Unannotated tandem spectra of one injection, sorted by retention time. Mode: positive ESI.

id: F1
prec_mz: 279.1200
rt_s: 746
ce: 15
x: [95.012, 145.099, 145.162, 154.148, 164.056, 173.066, 183.054, 201.066, 202.064, 222.148, 238.849, 247.169, 267.161, 279.120]
relInt: [9, 5, 11, 5, 6, 8, 13, 100, 15, 6, 9, 7, 6, 43]

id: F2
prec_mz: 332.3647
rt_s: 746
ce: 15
x: [91.063, 92.066, 204.122, 240.293, 241.294, 332.364]
relInt: [22, 3, 2, 51, 8, 100]

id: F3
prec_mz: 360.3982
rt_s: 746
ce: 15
x: [91.063, 92.067, 143.140, 155.076, 192.097, 209.209, 210.134, 246.251, 266.295, 268.325, 269.095, 269.329, 282.794, 360.398]
relInt: [8, 5, 2, 2, 1, 1, 3, 2, 1, 60, 2, 7, 8, 100]

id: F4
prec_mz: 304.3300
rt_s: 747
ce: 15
x: [91.063, 92.065, 108.089, 134.078, 189.148, 201.080, 202.112, 212.259, 212.267, 236.144, 245.251, 260.227, 288.232, 304.330]
relInt: [24, 6, 3, 5, 7, 4, 4, 37, 9, 4, 4, 4, 3, 100]

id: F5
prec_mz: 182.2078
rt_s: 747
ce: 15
x: [67.059, 80.990, 91.063, 98.982, 98.994, 100.120, 124.959, 154.085, 168.060]
relInt: [65, 35, 43, 29, 65, 43, 80, 100, 63]

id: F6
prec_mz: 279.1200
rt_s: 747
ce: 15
x: [67.049, 91.061, 128.074, 129.078, 165.107, 183.055, 201.066, 202.070, 205.164, 220.936, 250.107, 261.186, 261.995, 279.121]
relInt: [9, 7, 8, 8, 6, 7, 100, 31, 7, 7, 6, 7, 6, 99]

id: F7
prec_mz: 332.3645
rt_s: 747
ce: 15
x: [91.063, 92.066, 166.976, 240.292, 241.297, 242.301, 291.242, 332.364]
relInt: [20, 1, 1, 43, 6, 2, 1, 100]

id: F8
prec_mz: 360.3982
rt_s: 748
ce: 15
x: [91.063, 121.885, 154.921, 228.909, 230.940, 234.207, 268.328, 268.766, 269.044, 269.327, 270.269, 291.116, 347.089, 360.398]
relInt: [11, 11, 3, 4, 3, 3, 41, 3, 3, 11, 4, 3, 3, 100]

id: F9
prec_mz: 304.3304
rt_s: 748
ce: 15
x: [91.063, 136.054, 160.953, 178.066, 185.153, 194.114, 208.933, 212.258, 213.262, 225.225, 259.234, 287.139, 294.268, 304.330]
relInt: [41, 4, 5, 5, 3, 3, 5, 55, 3, 4, 4, 4, 6, 100]

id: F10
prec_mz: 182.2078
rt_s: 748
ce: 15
x: [83.094, 106.076, 129.058, 129.069, 149.117, 157.835, 182.208]
relInt: [49, 29, 48, 14, 14, 100, 54]

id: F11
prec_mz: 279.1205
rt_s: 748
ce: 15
x: [66.024, 94.056, 127.069, 130.083, 147.049, 171.051, 173.064, 173.069, 180.085, 201.066, 211.174, 242.179, 260.993, 279.118]
relInt: [6, 4, 5, 5, 4, 8, 4, 7, 4, 100, 5, 6, 5, 44]

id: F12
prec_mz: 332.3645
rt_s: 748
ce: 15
x: [58.070, 91.062, 172.130, 240.292, 241.291, 241.298, 242.298, 298.912, 332.365]
relInt: [1, 21, 1, 47, 3, 5, 1, 1, 100]

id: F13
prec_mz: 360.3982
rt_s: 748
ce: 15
x: [73.983, 91.063, 160.125, 254.274, 268.327, 269.332, 283.135, 288.872, 302.723, 306.108, 310.793, 342.942, 344.225, 360.399]
relInt: [3, 21, 4, 3, 49, 14, 4, 2, 2, 4, 2, 2, 3, 100]

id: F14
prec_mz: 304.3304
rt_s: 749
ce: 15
x: [91.062, 91.102, 92.068, 173.153, 190.091, 192.880, 194.207, 204.080, 212.258, 213.262, 262.204, 282.196, 289.262, 304.330]
relInt: [20, 5, 6, 4, 4, 8, 5, 3, 51, 5, 7, 8, 3, 100]

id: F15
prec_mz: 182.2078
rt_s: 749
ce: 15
x: [95.069, 109.047, 120.055, 121.051, 121.089, 122.108, 140.980, 153.130, 154.069, 155.087, 180.097, 182.208]
relInt: [29, 23, 21, 32, 20, 21, 38, 65, 21, 19, 34, 100]

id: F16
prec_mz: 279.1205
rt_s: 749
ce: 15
x: [112.089, 129.084, 133.103, 152.075, 154.093, 173.067, 184.932, 200.926, 201.065, 203.070, 220.135, 244.875, 260.120, 279.121]
relInt: [6, 27, 7, 6, 12, 20, 6, 15, 100, 9, 7, 6, 7, 12]

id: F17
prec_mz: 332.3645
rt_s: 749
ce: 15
x: [91.063, 92.066, 240.291, 241.296, 242.300, 307.892, 332.365]
relInt: [15, 2, 47, 13, 1, 1, 100]

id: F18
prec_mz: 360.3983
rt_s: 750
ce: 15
x: [81.067, 91.063, 92.065, 161.103, 183.134, 213.125, 226.238, 268.326, 269.325, 269.331, 330.307, 356.822, 358.756, 360.398]
relInt: [4, 8, 2, 1, 1, 2, 3, 40, 3, 8, 2, 1, 2, 100]

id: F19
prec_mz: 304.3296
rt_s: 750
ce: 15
x: [58.070, 91.063, 92.065, 98.047, 109.073, 132.033, 136.126, 187.133, 198.938, 200.924, 212.259, 213.264, 250.995, 304.331]
relInt: [4, 37, 8, 5, 9, 11, 5, 8, 5, 7, 77, 9, 7, 100]

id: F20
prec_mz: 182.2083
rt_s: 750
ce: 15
x: [95.070, 95.095, 125.016, 134.138, 154.097, 157.069, 182.206]
relInt: [56, 27, 71, 73, 69, 82, 100]

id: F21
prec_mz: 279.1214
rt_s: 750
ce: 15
x: [129.083, 129.088, 137.084, 170.043, 171.056, 173.070, 200.925, 201.066, 201.257, 202.066, 218.164, 244.943, 246.938, 279.120]
relInt: [9, 8, 8, 6, 22, 10, 9, 100, 6, 9, 8, 6, 8, 77]

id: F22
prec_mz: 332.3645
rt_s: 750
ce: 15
x: [91.062, 92.065, 240.293, 241.295, 242.298, 332.365]
relInt: [18, 3, 51, 12, 1, 100]

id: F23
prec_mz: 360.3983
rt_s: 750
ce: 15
x: [65.044, 91.063, 92.066, 109.114, 220.190, 238.242, 242.205, 268.325, 268.331, 269.329, 280.954, 319.196, 350.812, 360.398]
relInt: [3, 19, 6, 1, 2, 2, 3, 37, 8, 15, 2, 2, 3, 100]

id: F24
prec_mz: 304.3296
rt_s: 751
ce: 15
x: [91.063, 92.068, 198.941, 202.162, 212.258, 213.262, 233.104, 236.167, 242.913, 244.938, 262.185, 276.136, 290.165, 304.330]
relInt: [36, 5, 6, 7, 58, 7, 3, 4, 3, 6, 3, 6, 13, 100]

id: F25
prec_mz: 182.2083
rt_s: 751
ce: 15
x: [55.058, 106.076, 140.032, 149.111, 182.206]
relInt: [45, 65, 87, 100, 74]

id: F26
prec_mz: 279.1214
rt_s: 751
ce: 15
x: [77.026, 95.014, 154.093, 166.158, 173.066, 173.072, 174.078, 184.062, 201.067, 202.072, 208.135, 218.940, 252.255, 279.122]
relInt: [10, 6, 6, 8, 5, 11, 5, 6, 100, 8, 6, 6, 6, 81]

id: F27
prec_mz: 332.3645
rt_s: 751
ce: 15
x: [91.062, 92.065, 133.050, 240.293, 241.297, 332.364]
relInt: [19, 2, 1, 52, 7, 100]

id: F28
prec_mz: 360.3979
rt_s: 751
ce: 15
x: [91.062, 91.065, 114.137, 118.863, 158.110, 233.176, 243.166, 268.326, 269.330, 312.796, 331.277, 346.180, 355.651, 360.398]
relInt: [3, 7, 2, 2, 2, 2, 2, 40, 13, 3, 2, 3, 3, 100]

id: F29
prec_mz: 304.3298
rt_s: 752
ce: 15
x: [91.062, 106.076, 141.181, 146.041, 158.112, 159.134, 175.097, 182.942, 198.243, 212.257, 213.259, 234.893, 289.062, 304.330]
relInt: [37, 3, 12, 10, 5, 7, 5, 9, 3, 47, 6, 4, 5, 100]

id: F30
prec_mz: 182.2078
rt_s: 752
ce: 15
x: [63.066, 69.061, 95.058, 96.051, 114.043, 124.124, 153.126, 171.169, 182.211]
relInt: [45, 65, 50, 89, 66, 74, 68, 53, 100]

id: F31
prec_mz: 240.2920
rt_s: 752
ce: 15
x: [74.066, 85.108, 121.112, 127.033, 128.085, 135.022, 156.069, 169.062, 177.022, 198.205, 208.132, 213.142, 222.173, 240.291]
relInt: [23, 32, 30, 33, 24, 20, 27, 18, 23, 28, 23, 18, 21, 100]

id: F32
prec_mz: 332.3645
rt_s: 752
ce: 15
x: [58.070, 91.063, 240.292, 241.297, 332.364]
relInt: [1, 25, 47, 10, 100]

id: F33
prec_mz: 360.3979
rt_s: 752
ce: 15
x: [91.062, 92.068, 111.862, 140.088, 163.922, 168.189, 194.903, 248.129, 268.327, 269.330, 270.334, 334.888, 342.889, 360.398]
relInt: [13, 2, 2, 2, 4, 3, 3, 2, 28, 8, 2, 2, 2, 100]

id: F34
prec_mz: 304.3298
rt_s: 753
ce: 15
x: [58.070, 91.063, 169.106, 178.145, 182.776, 195.957, 200.916, 207.977, 212.259, 213.263, 246.214, 290.206, 291.974, 304.330]
relInt: [3, 28, 2, 5, 2, 3, 4, 2, 60, 8, 4, 4, 2, 100]

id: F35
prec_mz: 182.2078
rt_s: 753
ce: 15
x: [81.051, 137.980, 139.070, 155.132, 170.054, 182.206]
relInt: [57, 11, 38, 21, 13, 100]

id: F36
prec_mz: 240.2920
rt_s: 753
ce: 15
x: [75.026, 93.062, 101.973, 120.974, 138.968, 151.100, 153.077, 166.030, 177.019, 191.018, 192.959, 196.078, 224.115, 240.295]
relInt: [14, 26, 29, 13, 47, 52, 26, 18, 27, 29, 16, 26, 17, 100]

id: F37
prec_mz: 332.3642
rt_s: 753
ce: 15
x: [91.063, 92.067, 164.168, 240.292, 241.297, 245.129, 280.901, 311.017, 332.364]
relInt: [18, 2, 1, 53, 10, 1, 2, 1, 100]

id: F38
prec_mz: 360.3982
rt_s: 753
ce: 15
x: [58.070, 81.971, 91.062, 154.100, 176.127, 189.792, 200.791, 252.980, 268.326, 269.328, 269.339, 342.897, 357.191, 360.398]
relInt: [2, 1, 21, 2, 1, 3, 2, 2, 57, 3, 1, 2, 2, 100]

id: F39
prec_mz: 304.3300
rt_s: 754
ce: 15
x: [91.062, 97.867, 115.063, 158.095, 160.081, 172.197, 175.150, 181.110, 212.256, 212.261, 213.261, 221.073, 232.091, 304.330]
relInt: [39, 5, 4, 4, 11, 4, 5, 3, 59, 19, 25, 3, 8, 100]

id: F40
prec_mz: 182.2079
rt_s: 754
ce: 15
x: [52.150, 100.122, 140.083, 153.082, 157.211]
relInt: [25, 100, 38, 48, 31]

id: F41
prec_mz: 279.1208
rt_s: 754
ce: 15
x: [123.011, 129.078, 137.106, 138.019, 147.050, 152.076, 154.090, 171.048, 171.052, 173.067, 192.170, 201.066, 202.067, 279.119]
relInt: [9, 5, 5, 32, 5, 7, 9, 5, 11, 9, 10, 100, 8, 28]

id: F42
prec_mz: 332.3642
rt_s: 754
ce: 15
x: [58.070, 91.062, 92.065, 240.293, 241.291, 241.298, 332.364]
relInt: [2, 14, 2, 49, 1, 4, 100]

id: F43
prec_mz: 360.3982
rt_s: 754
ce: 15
x: [91.062, 92.067, 98.135, 136.125, 147.901, 155.125, 257.194, 268.327, 269.316, 269.331, 275.102, 279.241, 346.269, 360.398]
relInt: [4, 3, 9, 3, 2, 1, 1, 41, 2, 9, 1, 2, 1, 100]

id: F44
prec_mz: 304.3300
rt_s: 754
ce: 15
x: [91.063, 142.080, 177.147, 191.170, 194.116, 197.138, 203.786, 212.259, 213.266, 262.183, 262.952, 280.295, 286.111, 304.329]
relInt: [68, 7, 6, 6, 7, 6, 9, 64, 8, 5, 5, 6, 5, 100]

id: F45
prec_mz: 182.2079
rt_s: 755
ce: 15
x: [93.078, 98.083, 106.074, 109.088, 124.955, 136.098, 150.053, 151.066, 164.089, 166.093, 168.060]
relInt: [30, 49, 34, 100, 34, 43, 32, 48, 32, 34, 47]

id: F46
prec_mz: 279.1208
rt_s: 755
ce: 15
x: [65.044, 95.071, 139.003, 148.091, 154.092, 170.112, 173.068, 183.045, 201.061, 201.065, 202.069, 247.818, 267.028, 279.122]
relInt: [11, 10, 9, 10, 9, 10, 14, 15, 30, 100, 15, 9, 11, 70]

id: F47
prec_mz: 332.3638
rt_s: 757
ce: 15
x: [65.045, 91.063, 92.065, 126.996, 240.292, 241.295, 332.365]
relInt: [2, 16, 3, 2, 57, 10, 100]

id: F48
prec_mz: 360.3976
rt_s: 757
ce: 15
x: [91.063, 102.011, 177.895, 188.125, 217.108, 236.204, 268.253, 268.325, 268.330, 269.328, 269.334, 269.780, 270.261, 360.397]
relInt: [19, 2, 3, 3, 2, 2, 2, 23, 12, 9, 4, 2, 2, 100]

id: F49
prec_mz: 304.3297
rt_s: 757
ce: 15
x: [91.063, 92.065, 95.094, 200.952, 212.255, 212.260, 213.261, 222.844, 230.019, 233.296, 269.010, 287.246, 289.247, 304.330]
relInt: [39, 6, 7, 7, 29, 24, 17, 15, 6, 21, 7, 9, 9, 100]

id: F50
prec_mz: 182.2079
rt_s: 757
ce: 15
x: [125.009, 129.065, 155.129, 167.082]
relInt: [77, 65, 88, 100]

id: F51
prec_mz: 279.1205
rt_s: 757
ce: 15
x: [128.075, 130.084, 141.083, 171.051, 171.055, 173.068, 199.049, 200.928, 201.066, 201.926, 202.070, 207.105, 249.111, 279.121]
relInt: [4, 3, 3, 5, 5, 7, 3, 4, 100, 3, 13, 3, 4, 42]

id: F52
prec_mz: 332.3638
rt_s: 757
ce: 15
x: [91.062, 92.066, 240.292, 241.296, 332.364]
relInt: [18, 2, 45, 10, 100]

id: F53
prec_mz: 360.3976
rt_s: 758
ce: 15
x: [91.062, 94.072, 167.091, 197.128, 198.083, 236.174, 240.074, 249.101, 268.328, 269.330, 318.239, 343.112, 349.839, 360.398]
relInt: [13, 3, 3, 15, 2, 3, 3, 2, 33, 7, 4, 2, 5, 100]

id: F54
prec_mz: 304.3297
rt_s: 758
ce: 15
x: [58.070, 91.062, 92.065, 128.077, 175.164, 184.102, 200.928, 212.230, 212.258, 213.246, 213.260, 250.268, 261.246, 304.331]
relInt: [12, 50, 3, 4, 4, 4, 8, 4, 65, 3, 8, 3, 6, 100]

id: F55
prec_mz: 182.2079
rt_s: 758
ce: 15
x: [50.902, 82.058, 100.120, 108.952, 128.062, 137.122, 148.038, 165.046, 182.209]
relInt: [100, 9, 11, 29, 9, 6, 12, 16, 12]

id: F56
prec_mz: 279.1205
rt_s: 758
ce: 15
x: [70.000, 95.014, 156.976, 171.054, 173.069, 174.073, 177.109, 199.054, 201.066, 202.069, 241.096, 260.992, 262.239, 279.120]
relInt: [7, 5, 4, 13, 6, 10, 8, 7, 100, 20, 4, 10, 6, 72]

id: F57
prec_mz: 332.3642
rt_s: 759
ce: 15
x: [91.063, 124.930, 213.115, 240.291, 241.291, 241.296, 242.300, 249.106, 288.839, 332.364]
relInt: [20, 1, 1, 42, 3, 8, 1, 1, 1, 100]

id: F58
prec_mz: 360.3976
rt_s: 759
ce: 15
x: [79.058, 91.025, 91.063, 218.968, 242.150, 268.326, 269.331, 282.952, 302.924, 327.001, 329.167, 329.992, 344.944, 360.397]
relInt: [2, 3, 21, 2, 2, 43, 7, 3, 2, 2, 2, 2, 2, 100]

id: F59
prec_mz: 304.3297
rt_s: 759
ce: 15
x: [91.063, 92.065, 120.092, 122.095, 150.065, 161.108, 193.998, 194.958, 212.258, 213.262, 214.265, 242.923, 272.118, 304.330]
relInt: [32, 11, 5, 6, 4, 4, 8, 4, 66, 13, 7, 5, 5, 100]

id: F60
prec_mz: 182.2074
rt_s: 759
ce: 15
x: [87.101, 92.059, 98.970, 100.121, 112.088, 119.070, 125.012, 137.119, 140.102, 165.118, 166.078, 168.058]
relInt: [46, 27, 33, 12, 16, 26, 100, 15, 54, 18, 26, 29]

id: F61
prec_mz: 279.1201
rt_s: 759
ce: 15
x: [89.070, 91.062, 132.092, 154.096, 170.044, 171.050, 173.070, 183.056, 201.065, 202.067, 234.189, 244.098, 252.072, 279.121]
relInt: [4, 7, 6, 3, 11, 9, 5, 4, 100, 10, 3, 4, 5, 67]

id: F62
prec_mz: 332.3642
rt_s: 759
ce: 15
x: [58.071, 91.063, 92.066, 240.292, 241.296, 332.364]
relInt: [1, 21, 2, 58, 15, 100]

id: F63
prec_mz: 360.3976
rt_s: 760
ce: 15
x: [91.062, 92.067, 110.114, 160.127, 173.848, 177.171, 208.163, 252.165, 268.326, 269.327, 296.223, 323.170, 328.998, 360.397]
relInt: [12, 2, 3, 1, 2, 2, 2, 2, 36, 4, 2, 1, 2, 100]

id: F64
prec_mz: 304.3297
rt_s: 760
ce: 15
x: [91.063, 92.066, 106.049, 120.093, 159.133, 162.117, 169.138, 171.083, 212.257, 213.262, 247.065, 249.097, 289.261, 304.330]
relInt: [44, 13, 5, 14, 5, 9, 7, 5, 99, 18, 4, 5, 5, 100]

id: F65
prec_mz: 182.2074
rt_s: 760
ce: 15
x: [114.930, 125.119, 133.090, 141.115, 149.047, 154.092, 155.073, 167.098, 182.208]
relInt: [31, 88, 38, 100, 42, 85, 50, 58, 98]

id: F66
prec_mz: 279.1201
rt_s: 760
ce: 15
x: [68.064, 77.044, 78.992, 128.072, 128.077, 134.108, 136.944, 155.101, 171.052, 173.067, 178.097, 201.066, 202.069, 279.121]
relInt: [8, 13, 7, 8, 14, 6, 8, 18, 21, 18, 11, 100, 21, 72]

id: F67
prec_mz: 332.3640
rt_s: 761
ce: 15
x: [57.938, 91.063, 92.067, 110.979, 240.292, 241.296, 332.363]
relInt: [1, 20, 3, 2, 58, 9, 100]

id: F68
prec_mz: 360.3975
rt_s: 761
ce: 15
x: [65.044, 91.062, 92.065, 130.061, 138.080, 197.146, 200.131, 227.241, 268.326, 268.707, 269.213, 269.328, 324.917, 360.398]
relInt: [2, 23, 3, 2, 2, 2, 3, 2, 61, 4, 2, 8, 2, 100]

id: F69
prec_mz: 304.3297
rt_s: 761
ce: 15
x: [58.069, 91.063, 135.094, 151.111, 212.166, 212.259, 215.108, 216.199, 221.164, 234.143, 248.190, 287.917, 288.221, 304.329]
relInt: [5, 33, 4, 4, 4, 77, 3, 3, 6, 4, 3, 11, 5, 100]

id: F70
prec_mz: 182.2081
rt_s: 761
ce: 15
x: [82.080, 85.073, 100.123, 106.076, 119.011, 125.014, 127.073, 137.122, 154.135, 156.081, 168.933, 182.205]
relInt: [100, 43, 26, 34, 27, 24, 24, 40, 51, 61, 30, 70]

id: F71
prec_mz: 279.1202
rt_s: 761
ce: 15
x: [65.045, 77.045, 95.014, 135.091, 137.088, 160.986, 171.051, 173.067, 173.099, 183.055, 201.066, 202.069, 252.746, 279.120]
relInt: [7, 8, 5, 5, 5, 11, 10, 8, 5, 4, 100, 9, 4, 50]

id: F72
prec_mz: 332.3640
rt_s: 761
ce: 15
x: [58.070, 91.062, 240.292, 241.293, 241.300, 278.914, 332.364]
relInt: [3, 14, 47, 9, 3, 1, 100]

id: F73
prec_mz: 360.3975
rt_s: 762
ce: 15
x: [81.054, 91.063, 92.066, 113.083, 266.305, 268.325, 268.787, 269.330, 270.171, 282.068, 303.952, 337.214, 343.249, 360.398]
relInt: [1, 19, 2, 1, 2, 51, 2, 6, 1, 2, 3, 1, 1, 100]

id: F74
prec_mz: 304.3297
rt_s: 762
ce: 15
x: [59.979, 91.063, 107.058, 121.087, 188.095, 200.924, 201.928, 212.257, 213.261, 223.974, 248.158, 260.193, 291.275, 304.330]
relInt: [3, 46, 4, 4, 2, 4, 2, 66, 7, 3, 5, 3, 2, 100]

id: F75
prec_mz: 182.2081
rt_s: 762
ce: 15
x: [96.076, 106.076, 109.086, 125.011, 137.123, 167.141, 182.206]
relInt: [94, 42, 32, 42, 42, 24, 100]

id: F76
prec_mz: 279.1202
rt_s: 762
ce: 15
x: [124.089, 133.034, 140.961, 141.083, 149.035, 171.051, 173.067, 173.828, 200.930, 201.064, 202.066, 202.072, 251.990, 279.120]
relInt: [7, 7, 6, 7, 7, 12, 19, 8, 10, 100, 7, 10, 7, 60]

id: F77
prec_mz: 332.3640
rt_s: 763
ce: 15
x: [91.062, 92.066, 128.855, 150.137, 197.978, 240.291, 241.282, 241.296, 250.969, 332.364]
relInt: [15, 2, 1, 1, 1, 41, 2, 6, 1, 100]

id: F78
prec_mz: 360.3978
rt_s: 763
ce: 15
x: [91.063, 91.089, 135.128, 220.139, 227.233, 244.288, 267.937, 268.325, 269.329, 338.191, 344.944, 348.142, 356.677, 360.398]
relInt: [14, 2, 1, 2, 2, 4, 2, 44, 15, 2, 4, 3, 3, 100]

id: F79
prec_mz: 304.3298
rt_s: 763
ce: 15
x: [91.062, 92.067, 107.055, 115.096, 147.131, 155.075, 190.145, 196.090, 212.258, 213.256, 214.205, 217.983, 244.800, 304.330]
relInt: [36, 7, 3, 7, 5, 9, 5, 4, 58, 7, 3, 4, 3, 100]

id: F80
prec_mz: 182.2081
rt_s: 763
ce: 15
x: [98.994, 105.963, 122.106, 125.011, 125.084, 147.105, 150.041, 182.211]
relInt: [85, 47, 25, 35, 27, 60, 56, 100]

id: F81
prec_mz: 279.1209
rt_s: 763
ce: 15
x: [86.105, 128.076, 129.082, 173.066, 173.070, 183.057, 201.065, 202.066, 202.071, 204.068, 208.150, 221.064, 261.147, 276.209]
relInt: [9, 8, 10, 9, 9, 6, 100, 10, 33, 6, 11, 8, 9, 6]

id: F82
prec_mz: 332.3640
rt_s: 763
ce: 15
x: [58.069, 91.063, 92.064, 240.293, 241.295, 299.325, 332.364]
relInt: [1, 19, 1, 46, 7, 1, 100]

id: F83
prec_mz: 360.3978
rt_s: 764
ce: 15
x: [91.062, 91.124, 92.065, 145.075, 189.112, 216.158, 249.124, 250.737, 268.325, 269.330, 292.198, 292.231, 307.377, 360.398]
relInt: [12, 2, 3, 2, 4, 3, 3, 3, 41, 13, 2, 2, 2, 100]

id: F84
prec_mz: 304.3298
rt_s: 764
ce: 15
x: [91.063, 111.054, 119.095, 150.099, 159.086, 165.049, 178.034, 192.159, 212.257, 213.265, 225.961, 240.258, 267.027, 304.328]
relInt: [60, 3, 3, 5, 4, 8, 3, 5, 69, 9, 3, 6, 3, 100]

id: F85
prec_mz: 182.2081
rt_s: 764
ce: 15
x: [71.079, 98.994, 137.119, 139.110, 182.210]
relInt: [30, 21, 33, 60, 100]

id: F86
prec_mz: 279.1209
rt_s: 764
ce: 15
x: [77.046, 130.078, 138.069, 171.053, 173.068, 174.071, 183.056, 183.063, 200.924, 201.066, 202.068, 218.939, 262.206, 279.123]
relInt: [10, 4, 4, 6, 11, 4, 5, 5, 5, 100, 7, 11, 6, 59]

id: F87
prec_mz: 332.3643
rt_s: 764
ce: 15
x: [65.050, 69.962, 91.062, 240.293, 241.296, 264.862, 332.364]
relInt: [1, 1, 22, 49, 14, 1, 100]

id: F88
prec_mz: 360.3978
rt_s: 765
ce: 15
x: [91.062, 91.094, 92.065, 103.097, 226.090, 251.187, 268.325, 268.330, 269.330, 289.232, 298.261, 345.269, 353.021, 360.398]
relInt: [14, 3, 3, 2, 2, 2, 27, 15, 10, 4, 2, 2, 2, 100]

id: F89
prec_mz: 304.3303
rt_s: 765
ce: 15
x: [91.062, 106.033, 171.130, 191.083, 212.254, 212.260, 213.261, 231.852, 235.124, 236.913, 251.199, 278.180, 301.348, 304.328]
relInt: [34, 5, 5, 5, 44, 45, 15, 20, 5, 10, 8, 7, 11, 100]

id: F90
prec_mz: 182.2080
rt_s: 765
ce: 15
x: [77.047, 105.081, 124.996, 140.032, 150.049, 152.078, 169.078, 182.207]
relInt: [25, 22, 19, 100, 52, 60, 28, 99]

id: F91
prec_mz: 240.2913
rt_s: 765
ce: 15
x: [68.064, 85.109, 96.053, 96.076, 115.097, 141.070, 158.963, 169.107, 172.976, 184.100, 224.129, 231.831, 240.288]
relInt: [44, 24, 16, 17, 13, 16, 15, 13, 14, 16, 29, 19, 100]

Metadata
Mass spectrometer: Waters SYNAPT G2-S
